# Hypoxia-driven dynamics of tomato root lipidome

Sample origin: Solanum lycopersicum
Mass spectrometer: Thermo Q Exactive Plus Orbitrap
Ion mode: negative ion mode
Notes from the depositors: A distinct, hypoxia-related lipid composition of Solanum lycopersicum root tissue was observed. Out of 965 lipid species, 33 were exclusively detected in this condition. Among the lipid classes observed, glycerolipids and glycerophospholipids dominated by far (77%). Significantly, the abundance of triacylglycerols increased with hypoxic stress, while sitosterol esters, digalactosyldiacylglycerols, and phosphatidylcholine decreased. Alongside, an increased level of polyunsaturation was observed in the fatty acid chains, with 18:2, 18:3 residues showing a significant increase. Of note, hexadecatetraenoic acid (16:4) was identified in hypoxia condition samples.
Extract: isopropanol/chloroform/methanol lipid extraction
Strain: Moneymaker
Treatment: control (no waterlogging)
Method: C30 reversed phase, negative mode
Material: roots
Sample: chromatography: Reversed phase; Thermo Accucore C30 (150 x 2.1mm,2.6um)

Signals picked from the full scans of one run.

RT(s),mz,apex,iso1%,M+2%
67,491.1580,2.0e5,-,-
69,455.1649,8.1e5,-,-
69,221.1179,6.7e5,-,-
69,281.0758,6.4e5,-,-
69,411.1753,6.3e5,-,-
69,380.1011,6.1e5,-,-
69,355.1489,6.0e5,-,-
69,319.1917,4.8e5,-,-
69,379.2148,4.8e5,-,-
69,373.1592,4.2e5,-,-
69,461.2759,4.1e5,-,-
69,439.2068,3.4e5,-,-
69,191.0277,3.2e5,-,-
69,504.1887,3.1e5,-,-
69,180.0658,3.1e5,-,-
69,459.1963,3.0e5,-,-
69,268.0019,2.7e5,-,-
69,287.1226,2.6e5,-,-
69,281.1761,2.6e5,-,-
69,351.2181,2.5e5,-,-
69,158.9676,1.9e5,-,-
71,367.2122,7.6e5,-,-
71,303.1175,7.3e5,-,-
71,393.1010,6.7e5,-,-
71,399.2388,6.6e5,-,-
71,315.1176,5.8e5,-,-
71,633.4009,5.5e5,-,-
71,438.0988,4.9e5,-,-
71,497.2483,4.8e5,-,-
71,493.3170,4.4e5,-,-
71,457.2169,4.2e5,-,-
71,257.1758,4.1e5,-,-
71,335.2230,3.8e5,-,-
71,413.2544,3.8e5,-,-
71,287.2231,3.4e5,-,-
71,499.2279,3.4e5,-,-
71,303.1965,3.4e5,-,-
71,369.1644,3.3e5,-,-
71,285.2073,3.0e5,-,-
71,473.2483,3.0e5,-,-
71,264.0814,2.8e5,-,-
71,437.1904,2.7e5,-,-
71,491.3017,2.6e5,-,-
71,101.0594,2.5e5,-,-
71,283.1916,2.4e5,-,-
71,473.2121,2.3e5,-,-
71,545.2696,2.3e5,-,-
71,465.2862,2.2e5,-,-
71,481.2169,2.0e5,-,-
71,515.2586,1.7e5,-,-
71,222.8778,1.6e5,-,-
72,313.1660,8.1e5,-,-
72,501.2434,7.8e5,23,-
72,409.2191,7.6e5,-,-
72,295.1916,7.5e5,-,-
72,122.8970,7.5e5,-,-
72,201.1490,6.6e5,-,-
72,483.2327,5.9e5,28,-
72,313.2386,5.5e5,-,-
72,194.0816,5.5e5,-,-
72,327.1175,5.3e5,-,-
72,211.1335,3.8e5,-,-
72,353.2336,3.2e5,-,-
72,271.1918,2.6e5,-,-
72,249.1496,2.1e5,-,-
72,581.1537,1.9e5,-,-
74,419.1899,4.5e5,-,-
74,366.0841,4.2e5,-,-
74,692.3820,4.1e5,-,-
74,278.0252,3.4e5,-,-
74,473.2912,2.9e5,-,-
74,215.1649,2.9e5,-,-
74,522.0989,2.7e5,-,-
74,163.0282,2.7e5,-,-
74,519.2537,2.1e5,-,-
74,637.3330,2.1e5,-,-
74,419.2442,2.0e5,-,-
74,479.2376,2.0e5,-,-
74,433.1722,1.8e5,-,-
75,255.1602,5.1e5,-,-
75,299.2229,4.3e5,-,-
75,178.0436,3.2e5,-,-
75,338.1337,2.8e5,-,-
75,115.9231,1.8e5,-,-
77,415.2705,7.0e5,-,-
77,239.0672,4.4e5,-,-
77,115.9148,1.5e5,-,-
77,341.9837,1.2e5,-,-
77,152.0343,1.1e5,-,-
78,237.1494,3.6e5,-,-
78,688.3703,2.9e5,-,-
78,430.1639,2.3e5,-,-
78,441.1774,1.6e5,-,-
78,114.9885,1.0e5,-,-
80,334.1660,7.2e5,-,-
80,545.2055,2.3e5,-,-
80,457.1827,1.3e5,-,-
80,417.2285,1.1e5,-,-
80,721.4256,8.1e4,-,-
81,142.9279,7.6e5,-,-
81,477.2219,6.7e5,34,-
81,503.3382,2.4e5,51,-
81,342.0202,1.5e5,-,-
81,144.9281,1.2e5,-,-
81,225.0336,8.1e4,-,-
83,190.9277,2.7e5,-,-
83,505.2742,2.5e5,-,-
83,337.1384,2.1e5,-,-
83,416.2739,1.9e5,-,-
83,311.1866,8.2e4,-,-
83,191.9188,8.2e4,-,-
85,290.1418,4.1e5,-,-
85,341.2124,1.4e5,-,-
85,303.0485,9.5e4,-,-
86,265.9045,8.1e4,-,-
86,111.0074,7.7e4,-,-
88,415.3180,3.8e5,-,-
88,147.9201,3.5e5,-,-
88,385.2023,1.6e5,-,-
88,641.2355,8.3e4,-,-
88,159.8929,8.3e4,-,-
89,257.0488,7.8e5,12,-
89,424.9844,3.4e5,-,-
89,562.3152,3.3e5,-,-
89,277.9460,2.2e5,-,-
89,115.9230,2.2e5,-,-
89,427.9296,2.0e5,-,-
89,291.1342,2.0e5,-,-
89,267.1968,1.9e5,-,-
89,339.0381,1.6e5,-,-
89,165.9708,1.4e5,-,-
89,484.2665,1.4e5,-,-
89,286.0515,1.2e5,-,-
89,115.8800,1.2e5,-,-
89,411.2116,1.0e5,-,-
89,267.1533,9.3e4,-,-
89,313.1744,8.6e4,-,-
89,432.9779,7.9e4,-,-
91,485.0418,6.8e5,27,-
91,591.2145,4.6e5,32,-
91,315.2543,2.5e5,-,-
91,483.2659,2.2e5,-,-
91,163.0284,1.8e5,-,-
91,389.1907,1.7e5,-,-
91,503.2593,1.2e5,-,-
91,182.9878,9.9e4,-,-
91,157.1224,9.4e4,-,-
91,661.3467,9.1e4,-,-
91,449.1480,8.4e4,-,-
93,302.0465,5.5e5,-,-
93,409.2385,2.0e5,27,-
93,357.0309,1.8e5,-,-
93,435.2753,1.6e5,-,-
93,258.0566,1.3e5,-,-
93,637.2350,9.2e4,-,-
94,421.2267,4.1e5,-,-
94,282.0166,2.4e5,-,-
94,229.1806,1.5e5,-,-
94,335.1695,1.2e5,-,-
94,471.1536,1.1e5,-,-
94,325.0390,8.9e4,-,-
94,160.8917,8.7e4,-,-
94,409.2195,8.5e4,-,-
94,546.2088,7.5e4,-,-
96,369.2285,8.2e5,-,-
96,423.1483,7.1e5,26,-
96,131.9144,4.1e5,-,-
96,359.9768,2.6e5,-,-
96,417.0586,1.2e5,-,-
96,144.9162,1.2e5,-,-
96,540.1175,1.1e5,-,-
96,509.1647,1.1e5,-,-
96,512.2963,1.0e5,-,-
96,335.1438,8.8e4,-,-
96,219.8782,8.0e4,-,-
97,348.0736,2.8e5,-,-
97,115.8785,1.9e5,-,-
97,403.1311,1.6e5,-,-
97,457.2534,1.2e5,-,-
97,116.9315,1.0e5,-,-
97,479.2838,9.9e4,-,-
97,754.4018,9.6e4,-,-
97,220.0626,9.1e4,-,-
97,347.0897,9.1e4,-,-
99,358.9765,2.3e5,-,-
99,171.1381,1.2e5,-,-
99,357.1645,7.9e4,-,-
99,116.8858,7.5e4,-,-
101,467.1105,1.5e5,-,-
101,148.9380,1.4e5,-,-
101,112.9807,1.0e5,-,-
101,466.0617,9.2e4,-,-
101,144.0655,7.9e4,-,-
101,393.1375,7.5e4,-,-
102,271.0646,2.7e5,-,-
102,316.0622,2.6e5,-,-
102,277.1446,1.7e5,-,-
102,225.0717,1.6e5,-,-
102,341.1790,1.1e5,-,-
102,362.9706,8.1e4,-,-
102,144.9587,8.0e4,-,-
104,387.1755,3.0e5,-,-
104,371.2440,1.2e5,-,-
104,507.2710,9.2e4,-,-
104,205.0436,8.7e4,-,-
104,562.2306,7.5e4,-,-
105,477.1158,5.2e5,35,-
105,305.2158,4.6e5,-,-
105,349.1593,4.0e5,-,-
105,146.9222,3.9e5,-,-
105,325.2387,3.9e5,-,-
105,301.1381,3.1e5,26,-
105,315.1539,2.9e5,22,-
105,394.1456,2.6e5,-,-
105,419.1900,1.4e5,-,-
105,353.1696,1.3e5,-,-
105,317.3144,1.2e5,-,-
105,611.3182,1.2e5,-,-
105,355.2282,1.2e5,-,-
105,597.3410,9.8e4,-,-
105,539.2202,9.7e4,-,-
105,222.1577,7.7e4,-,-
107,440.1510,4.7e5,29,-
107,403.2061,4.2e5,-,-
107,463.1633,1.5e5,-,-
107,619.2445,1.3e5,-,-
107,585.2100,1.1e5,-,-
107,144.9278,1.1e5,-,-
107,472.2166,9.4e4,-,-
107,467.2376,8.7e4,-,-
107,559.2206,7.5e4,-,-
109,441.2529,6.7e5,18,-
109,395.1535,3.5e5,-,-
109,369.2434,1.9e5,-,-
109,249.1496,1.8e5,-,-
109,115.9608,1.8e5,-,-
109,452.0933,1.2e5,-,-
109,563.3187,1.2e5,-,-
109,165.0399,1.1e5,-,-
109,346.9450,1.1e5,-,-
109,512.1919,8.5e4,-,-
109,357.2075,8.1e4,-,-
110,291.2003,6.9e5,19,-
110,474.2630,3.3e5,-,-
110,431.2375,2.6e5,-,-
110,464.2460,1.8e5,-,-
110,196.9213,1.6e5,-,-
110,396.2545,1.5e5,-,-
110,416.3214,1.2e5,-,-
110,402.0779,1.1e5,-,-
110,116.8857,8.5e4,-,-
110,326.2420,8.5e4,-,-
110,509.2480,8.2e4,-,-
110,247.1703,7.8e4,-,-
112,115.9151,2.1e5,-,-
112,331.1488,1.4e5,-,-
112,523.3005,1.3e5,-,-
112,504.0454,1.3e5,-,-
112,101.9286,7.6e4,-,-
113,291.1605,5.2e5,20,-
113,344.0786,2.5e5,22,-
113,483.2060,2.2e5,32,-
113,380.0934,2.0e5,-,-
113,437.2152,1.9e5,-,-
113,527.1831,1.5e5,-,-
113,350.1628,1.3e5,-,-
113,387.2185,1.2e5,-,-
113,404.2096,9.5e4,-,-
113,488.2673,8.8e4,-,-
113,116.9218,7.6e4,-,-
115,499.2966,1.3e5,-,-
115,144.9785,1.1e5,-,-
117,134.8934,7.6e5,-,-
117,417.1469,6.4e5,21,-
117,439.2428,1.8e5,-,-
117,281.1761,1.5e5,-,-
117,625.2315,1.1e5,-,-
117,547.1578,9.9e4,-,-
118,463.1370,3.1e5,-,-
118,478.2094,2.6e5,40,-
118,360.9735,2.4e5,-,-
118,423.2115,1.9e5,-,-
118,396.1565,9.7e4,-,-
120,130.9278,5.0e5,-,-
120,501.0999,3.1e5,34,-
120,378.1205,1.8e5,-,-
120,144.9278,1.4e5,-,-
120,314.9683,1.3e5,-,-
120,415.1976,1.2e5,-,-
120,112.9881,1.0e5,-,-
120,286.9441,9.0e4,-,-
121,221.1544,4.5e5,-,-
121,384.2265,3.5e5,-,-
121,415.1859,1.4e5,-,-
121,144.9163,1.3e5,-,-
121,288.9411,1.2e5,-,-
121,239.0875,1.1e5,-,-
121,474.2323,1.1e5,-,-
121,295.1917,9.2e4,-,-
121,112.9810,8.0e4,-,-
123,194.0146,1.2e5,-,-
123,320.2233,1.1e5,-,-
123,443.1590,7.4e4,-,-
125,568.3297,8.7e4,-,-
126,599.3396,1.2e5,56,-
126,573.1734,1.2e5,-,-
126,581.3701,8.9e4,-,-
126,378.1505,7.4e4,-,-
128,463.2428,5.4e5,-,-
128,341.2335,4.4e5,21,-
128,283.0008,3.5e5,15,-
128,567.3262,1.4e5,-,-
128,410.2703,1.0e5,-,-
128,709.2987,7.5e4,-,-
129,364.2860,8.5e4,-,-
131,134.8934,5.5e5,-,-
133,193.9311,7.5e4,-,-
134,341.1332,1.4e5,-,-
134,458.2851,1.1e5,-,-
134,759.4445,8.8e4,-,-
136,526.3150,1.9e5,-,-
136,442.2562,9.4e4,-,-
136,257.2124,7.5e4,-,-
137,549.3161,3.3e5,32,-
137,461.0033,1.8e5,-,-
137,529.3048,1.7e5,37,-
137,397.2387,1.6e5,-,-
137,322.2389,1.6e5,-,-
137,112.9883,1.1e5,-,-
137,116.8859,1.0e5,-,-
137,144.9801,1.0e5,-,-
137,599.1731,7.9e4,-,-
137,595.3218,7.8e4,-,-
137,390.0201,7.8e4,-,-
137,116.9307,7.5e4,-,-
139,449.1479,3.1e5,-,-
139,629.2628,1.2e5,-,-
139,116.9690,7.5e4,-,-
142,130.9277,5.0e5,-,-
142,438.2628,1.9e5,30,-
142,527.1950,9.8e4,-,-
144,363.1752,5.7e5,30,-
144,134.9265,1.4e5,-,-
144,450.1511,9.7e4,-,-
144,352.9942,7.5e4,-,-
145,381.2009,7.1e5,30,-
145,477.1524,4.2e5,32,-
145,101.9400,3.6e5,-,-
145,144.9164,1.5e5,-,-
147,431.1623,7.6e5,28,-
147,297.2437,2.2e5,-,-
147,115.9153,2.1e5,-,-
147,388.2708,1.8e5,-,-
147,495.1939,1.3e5,-,-
147,243.1964,1.3e5,-,-
147,355.1852,8.6e4,-,-
147,617.3574,7.8e4,-,-
149,502.2061,6.6e5,40,-
149,511.1884,2.1e5,29,-
149,417.0946,1.3e5,-,-
149,565.1836,1.2e5,-,-
149,566.3369,1.1e5,-,-
149,143.9357,8.1e4,-,-
150,571.2888,2.7e5,30,-
150,490.2095,1.7e5,51,-
152,579.2513,8.2e5,33,-
153,305.2317,7.7e4,-,-
155,483.2001,1.8e5,33,-
155,529.1899,1.3e5,51,-
157,398.1991,2.7e5,-,-
157,115.9156,1.7e5,-,-
157,485.2156,1.2e5,-,-
157,513.2427,9.8e4,-,-
158,134.0057,8.9e4,-,-
160,163.1116,1.7e5,-,-
160,170.8323,9.8e4,-,-
160,581.2296,7.9e4,-,-
161,353.2350,2.2e5,-,-
161,283.1704,2.0e5,-,-
161,287.9038,1.5e5,-,-
161,206.9722,1.3e5,-,-
161,433.2265,1.2e5,-,-
161,158.9811,1.0e5,-,-
161,584.2825,1.0e5,-,-
161,177.0909,9.3e4,-,-
161,418.8763,8.8e4,-,-
161,157.9000,8.7e4,-,-
163,374.3277,7.2e5,32,-
163,467.2056,1.6e5,-,-
163,367.2278,1.2e5,-,-
163,269.2125,1.2e5,-,-
163,353.4262,1.1e5,-,-
163,112.9801,1.1e5,-,-
163,513.1951,1.0e5,-,-
163,119.9311,8.2e4,-,-
165,559.2847,1.6e5,-,-
165,353.0016,8.5e4,-,-
165,300.1038,8.3e4,-,-
166,492.9751,3.5e5,24,27
166,344.0786,3.0e5,-,-
